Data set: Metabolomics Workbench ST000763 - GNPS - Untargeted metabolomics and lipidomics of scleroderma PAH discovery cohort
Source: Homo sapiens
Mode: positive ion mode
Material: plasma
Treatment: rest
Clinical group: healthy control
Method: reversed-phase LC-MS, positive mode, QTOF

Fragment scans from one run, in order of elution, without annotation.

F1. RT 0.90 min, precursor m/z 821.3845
# > 33 %
407.1827; 437.1929; 821.3829
# 8–33 %
453.1658

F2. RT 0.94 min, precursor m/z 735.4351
# > 33 %
437.1937
# 8–33 %
321.2397; 423.1570; 735.4394

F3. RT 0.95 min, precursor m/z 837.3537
# > 33 %
423.1578; 453.1669
# 8–33 %
495.2167
# ≤ 8 %
421.2114; 437.1886; 438.1926; 439.1991

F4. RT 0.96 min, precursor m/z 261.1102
# > 33 %
98.9755; 261.1141
# 8–33 %
99.9783; 111.0450; 133.0634; 140.0027; 160.0038; 160.0363; 201.0717; 201.2071

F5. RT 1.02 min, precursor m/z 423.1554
# > 33 %
423.1545
# ≤ 8 %
111.0912; 149.0209; 346.0210; 350.1005; 360.2981; 388.2983; 405.1795; 405.3381; 406.1596

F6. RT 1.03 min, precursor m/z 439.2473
# > 33 %
119.0856; 261.1130; 439.2485
# 8–33 %
133.0658; 305.1680; 385.3152; 421.3316; 422.2622
# ≤ 8 %
223.1724; 319.1526

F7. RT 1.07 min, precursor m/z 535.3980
# > 33 %
535.3945
# 8–33 %
339.2491; 500.3770
# ≤ 8 %
319.2200; 321.2429; 464.3607; 482.3658; 517.3908; 518.2216; 518.3856

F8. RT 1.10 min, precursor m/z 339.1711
# > 33 %
158.9959; 227.0448; 256.9664; 283.1055; 339.1701
# 8–33 %
98.9768; 129.0684; 219.0117; 223.1567; 322.2601

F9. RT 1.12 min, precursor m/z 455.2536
# > 33 %
59.0628; 455.2544
# ≤ 8 %
88.1114; 391.3571; 401.3429; 419.3511; 420.3277; 437.3488

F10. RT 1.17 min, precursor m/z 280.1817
# > 33 %
149.0230; 150.0264
# 8–33 %
206.0900
# ≤ 8 %
57.0730; 121.0284; 122.0320; 205.0867

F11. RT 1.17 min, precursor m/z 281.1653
# > 33 %
149.0219; 150.0262; 151.0281; 281.1669
# 8–33 %
121.0272; 127.0886; 207.0906; 225.1053; 245.2257; 263.2403

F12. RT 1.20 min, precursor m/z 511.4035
# > 33 %
476.3821; 494.3912; 511.3990
# 8–33 %
440.3578; 458.3676; 475.3809; 493.3760; 493.3968
# ≤ 8 %
430.3839; 457.3765

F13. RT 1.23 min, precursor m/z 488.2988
# > 33 %
133.0644; 249.1091; 415.2101; 471.2735; 488.3021
# 8–33 %
119.0850; 135.0800; 231.0951; 309.1748; 417.3712

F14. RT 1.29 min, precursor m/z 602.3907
# > 33 %
544.3387
# 8–33 %
184.0731; 602.3911
# ≤ 8 %
526.3247

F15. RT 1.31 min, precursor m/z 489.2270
# > 33 %
59.0626; 489.2259
# 8–33 %
472.2806
# ≤ 8 %
119.0861; 133.0660; 249.1120; 250.1135; 416.2168; 418.3688; 454.3409

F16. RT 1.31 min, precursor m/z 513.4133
# > 33 %
453.1557; 478.3965
# 8–33 %
59.0634; 263.2335; 281.2488; 317.2706; 432.3846; 442.3680; 460.3948; 496.4030

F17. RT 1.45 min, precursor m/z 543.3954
# > 33 %
543.3956
# 8–33 %
484.2508
# ≤ 8 %
104.1069; 219.1746; 456.2875; 483.1570; 483.2426; 490.3996; 508.4124; 518.3221

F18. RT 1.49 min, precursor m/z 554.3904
# > 33 %
496.3396
# 8–33 %
184.0729; 554.3929
# ≤ 8 %
478.3286

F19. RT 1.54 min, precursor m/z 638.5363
# > 33 %
100.1135; 534.2801; 578.3768
# 8–33 %
184.0713; 459.2462; 496.3301; 496.3539; 518.3179; 620.3925; 621.4775

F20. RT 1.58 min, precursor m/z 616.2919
# > 33 %
518.3204; 616.2887
# 8–33 %
513.1901; 534.2912; 557.1613
# ≤ 8 %
262.0822; 433.2942; 459.2513; 498.1478; 556.2674

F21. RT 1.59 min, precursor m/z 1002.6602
# > 33 %
1002.6556
# 8–33 %
518.3245; 991.6683
# ≤ 8 %
459.2568; 478.3241; 496.3388; 534.2947; 536.2936; 754.9867; 992.6641

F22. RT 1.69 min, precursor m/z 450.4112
# > 33 %
88.1133; 433.1516; 450.4143
# 8–33 %
415.3203
# ≤ 8 %
363.1892; 377.0930; 414.3475; 432.3615

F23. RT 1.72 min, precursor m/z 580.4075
# > 33 %
522.3557
# 8–33 %
184.0736; 580.4076
# ≤ 8 %
504.3454

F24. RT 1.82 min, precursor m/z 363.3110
# > 33 %
195.1199; 251.0451; 303.2123; 346.0075
# 8–33 %
89.0615; 139.0424; 195.1290; 242.9870; 280.1930; 346.0246

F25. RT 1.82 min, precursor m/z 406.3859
# > 33 %
88.1134; 406.3855
# ≤ 8 %
195.1190; 346.0183; 365.2477

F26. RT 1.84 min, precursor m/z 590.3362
# > 33 %
435.1689; 590.3342
# 8–33 %
229.0023; 491.2322; 532.3391
# ≤ 8 %
100.1135; 183.0421; 379.1120; 473.2577; 510.4299

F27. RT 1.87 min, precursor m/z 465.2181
# > 33 %
235.1486; 331.1451
# 8–33 %
119.0852; 197.0698; 220.1256; 237.1642; 429.3281; 430.3419; 448.3506; 465.2178

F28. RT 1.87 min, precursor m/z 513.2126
# > 33 %
457.1522; 513.2126

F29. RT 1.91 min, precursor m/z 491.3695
# > 33 %
229.0025; 435.1704
# 8–33 %
165.0303; 183.0410; 379.1078; 491.3698
# ≤ 8 %
117.0105; 147.0206

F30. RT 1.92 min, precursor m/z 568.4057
# > 33 %
510.3547
# 8–33 %
184.0732; 568.4057
# ≤ 8 %
492.3448

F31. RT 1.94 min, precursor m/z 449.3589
# > 33 %
403.3580; 431.3526; 449.3558
# 8–33 %
59.0635; 315.2409; 319.2587; 389.3342; 413.3376; 413.3544
# ≤ 8 %
319.2263

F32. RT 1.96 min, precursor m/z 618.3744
# > 33 %
618.3781
# 8–33 %
88.1131
# ≤ 8 %
474.2717; 531.2726; 533.3343; 600.4805

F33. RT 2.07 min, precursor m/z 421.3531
# > 33 %
239.1530
# 8–33 %
89.0612; 133.0834; 257.0065; 321.1725; 338.1354; 338.2114; 403.3021; 403.3460
# ≤ 8 %
269.9774

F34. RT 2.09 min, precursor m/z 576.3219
# > 33 %
88.1134; 531.2738; 576.3224
# 8–33 %
119.0856
# ≤ 8 %
133.0645; 263.1271; 307.1195; 397.1978; 411.1817; 574.4901

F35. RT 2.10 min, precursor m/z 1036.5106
# > 33 %
531.2735; 548.2997; 1036.5089
# ≤ 8 %
119.0859; 397.2015; 411.1784

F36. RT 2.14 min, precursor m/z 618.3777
# > 33 %
88.1136; 618.3755
# ≤ 8 %
531.2718; 616.4033

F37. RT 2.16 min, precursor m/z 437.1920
# > 33 %
437.1917
# 8–33 %
295.1928; 377.1957
# ≤ 8 %
336.2153; 355.2125; 377.2520; 419.3573

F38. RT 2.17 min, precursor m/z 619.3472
# > 33 %
88.1135
# 8–33 %
89.1168
# ≤ 8 %
531.2731; 532.2798

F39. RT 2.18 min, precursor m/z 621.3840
# > 33 %
621.3875
# 8–33 %
88.1134
# ≤ 8 %
89.1154; 184.0692; 531.2807; 561.3829; 585.4147; 586.4511; 603.4937; 604.3074

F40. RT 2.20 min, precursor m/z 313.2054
# > 33 %
91.0547; 149.0222; 295.1918
# 8–33 %
205.0856; 313.2056
# ≤ 8 %
278.2207; 296.2164

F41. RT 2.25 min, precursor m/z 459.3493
# > 33 %
459.3432
# 8–33 %
279.2162; 339.2395; 339.2727; 399.3288
# ≤ 8 %
301.2085; 377.2090; 399.2502; 399.2988; 441.3522

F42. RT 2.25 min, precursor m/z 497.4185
# > 33 %
377.1988
# 8–33 %
199.1688; 437.2020; 443.3909; 444.3580; 461.3910
# ≤ 8 %
184.0736; 395.2021; 479.3334; 479.3971

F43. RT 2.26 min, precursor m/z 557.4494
# > 33 %
301.2106; 557.4507
# 8–33 %
522.4177
# ≤ 8 %
372.2332; 429.2578; 437.1997; 487.1601; 540.3477; 540.4228; 540.4504

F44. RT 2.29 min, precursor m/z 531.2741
# > 33 %
119.0858; 531.2724
# 8–33 %
133.0647; 397.2015
# ≤ 8 %
235.1464; 263.1279; 307.1173; 411.1794; 428.2828; 472.3094

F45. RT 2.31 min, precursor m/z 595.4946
# > 33 %
559.4722; 577.4803; 595.4880
# 8–33 %
391.3576; 405.3731; 435.3484; 560.4789
# ≤ 8 %
279.2272; 541.4549; 578.4989

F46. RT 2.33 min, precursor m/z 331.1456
# > 33 %
220.1241; 235.1484; 331.1454
# 8–33 %
98.9853; 149.0229; 205.1009; 251.1419; 281.1088; 313.1383; 314.1466

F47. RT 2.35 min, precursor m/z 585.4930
# > 33 %
371.2267; 372.2306; 568.4501
# 8–33 %
89.0605; 133.0857; 177.1117
# ≤ 8 %
134.0891; 178.1145; 221.1378; 527.3804

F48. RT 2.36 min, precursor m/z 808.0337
# > 33 %
546.3519
# 8–33 %
487.2813; 808.0310
# ≤ 8 %
104.1074; 547.3418

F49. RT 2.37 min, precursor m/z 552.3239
# > 33 %
552.3202
# 8–33 %
88.1133
# ≤ 8 %
184.0722; 235.1464; 331.1435; 449.2574; 511.2018; 517.4232; 535.2877; 535.4233

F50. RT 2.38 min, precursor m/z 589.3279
# > 33 %
589.3249
# 8–33 %
59.0631
# ≤ 8 %
487.2797; 531.2745; 546.3540; 572.5034; 587.4536

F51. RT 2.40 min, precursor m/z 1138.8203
# > 33 %
546.3514; 1138.8092
# ≤ 8 %
487.2778

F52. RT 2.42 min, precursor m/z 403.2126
# > 33 %
403.2110
# 8–33 %
321.2104
# ≤ 8 %
125.0955; 185.0869; 314.2984; 320.1651; 343.2003; 343.2178; 361.2031; 385.2929

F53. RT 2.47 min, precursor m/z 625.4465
# > 33 %
625.4390
# ≤ 8 %
59.0626; 60.0836; 343.2027; 524.3691; 563.3331; 607.4616; 607.5048; 608.4634; 608.4907

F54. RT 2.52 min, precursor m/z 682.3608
# > 33 %
682.3625
# 8–33 %
581.2407; 637.3058
# ≤ 8 %
525.1761

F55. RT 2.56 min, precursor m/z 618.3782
# > 33 %
88.1131; 618.3757
# ≤ 8 %
119.0852; 337.2346; 338.2397; 339.2512; 340.2533; 531.2733

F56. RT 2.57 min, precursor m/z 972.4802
# > 33 %
637.3026
# 8–33 %
581.2389; 638.3089; 654.3293; 972.4745

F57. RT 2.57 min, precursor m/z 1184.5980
# > 33 %
531.2726; 1184.5948
# 8–33 %
548.3002
# ≤ 8 %
397.2009; 637.3029

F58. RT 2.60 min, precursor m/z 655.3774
# > 33 %
638.3068
# 8–33 %
526.1835; 581.2427; 582.2451; 637.3060
# ≤ 8 %
525.1796; 639.3206

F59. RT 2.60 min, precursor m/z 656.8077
# > 33 %
581.2401; 583.2484; 637.3047; 639.3111; 656.8073
# 8–33 %
525.1784; 582.2466; 638.3080; 640.3125; 654.3307

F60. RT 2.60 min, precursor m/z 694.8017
# > 33 %
59.0636; 579.5341; 581.2372; 637.3082; 694.7972
# 8–33 %
525.1707; 656.2760; 686.2876; 686.7905
# ≤ 8 %
659.3001
